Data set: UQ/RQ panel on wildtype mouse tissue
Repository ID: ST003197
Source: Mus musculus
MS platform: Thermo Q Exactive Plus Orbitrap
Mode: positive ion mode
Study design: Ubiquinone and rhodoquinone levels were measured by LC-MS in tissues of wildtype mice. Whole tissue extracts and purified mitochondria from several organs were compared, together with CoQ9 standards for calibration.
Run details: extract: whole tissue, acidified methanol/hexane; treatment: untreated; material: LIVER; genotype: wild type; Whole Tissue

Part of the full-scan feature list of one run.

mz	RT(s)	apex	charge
765.523	466	3.0e4	-
872.743	466	2.8e4	-
640.593	466	2.2e4	-
857.645	466	2.1e4	-
969.727	466	1.6e4	-
887.697	467	3.5e4	-
916.692	467	2.8e4	-
799.577	467	2.5e4	-
788.619	468	1.6e4	-
857.658	468	2.5e4	-
648.471	468	1.7e4	-
737.550	468	1.7e4	-
687.445	468	1.7e4	-
767.528	469	1.6e4	-
839.654	469	2.4e4	-
750.525	469	1.6e4	-
882.676	470	3.3e4	-
890.657	470	2.3e4	-
837.603	470	2.1e4	-
880.624	470	2.0e4	-
947.684	470	1.8e4	-
853.602	470	1.7e4	-
901.669	470	1.7e4	-
787.602	471	2.5e4	-
635.460	471	1.9e4	-
653.467	471	1.8e4	-
967.711	471	1.7e4	-
928.723	472	1.9e4	-
811.593	473	2.4e4	-
629.481	474	1.9e4	-
899.738	474	2.3e4	-
652.453	474	1.6e4	-
773.562	476	1.9e4	-
739.512	476	1.9e4	-
887.690	476	3.9e4	-
882.652	476	3.2e4	-
621.439	476	2.7e4	-
787.614	476	2.3e4	-
810.592	476	2.2e4	-
926.697	476	2.1e4	-
842.685	476	1.7e4	-
642.514	477	1.7e4	-
925.696	478	3.5e4	-
857.666	478	2.5e4	-
767.531	479	1.7e4	-
809.580	479	1.7e4	-
927.710	480	3.2e4	-
737.535	480	1.9e4	-
614.484	480	1.7e4	-
737.546	480	2.3e4	-
810.587	480	1.9e4	-
605.417	480	1.6e4	-
949.703	481	2.3e4	-
945.719	481	2.1e4	-
928.706	481	1.9e4	-
716.553	481	1.7e4	-
644.503	482	2.5e4	-
880.639	482	2.1e4	-
641.356	482	1.9e4	-
757.584	482	1.8e4	-
949.687	482	2.6e4	1
807.572	482	2.0e4	-
675.501	482	1.8e4	-
773.564	482	1.8e4	-
733.546	482	1.6e4	-
924.764	482	3.9e4	-
799.575	482	2.3e4	-
752.511	482	2.2e4	-
947.699	482	2.0e4	-
925.692	483	3.2e4	1
916.697	483	2.6e4	-
645.455	483	2.1e4	-
835.589	483	2.0e4	1
843.717	483	1.6e4	-
899.747	483	3.0e4	-
841.695	483	2.9e4	-
944.717	483	2.3e4	-
872.754	483	2.2e4	-
723.507	483	1.9e4	1
879.764	483	1.8e4	-
947.722	483	1.8e4	-
773.571	483	1.9e4	-
659.524	484	1.8e4	-
951.715	484	3.1e4	-
765.528	484	3.1e4	-
813.603	484	2.8e4	-
890.660	484	2.6e4	-
872.763	484	2.5e4	-
942.706	484	2.4e4	-
649.451	484	2.3e4	-
967.718	484	2.2e4	-
775.578	484	2.1e4	-
837.610	484	2.1e4	-
769.581	484	1.9e4	1
861.627	484	1.8e4	-
928.723	484	1.7e4	-
971.745	484	1.6e4	-
732.552	484	1.9e4	-
753.519	484	1.7e4	-
649.456	485	2.0e4	-
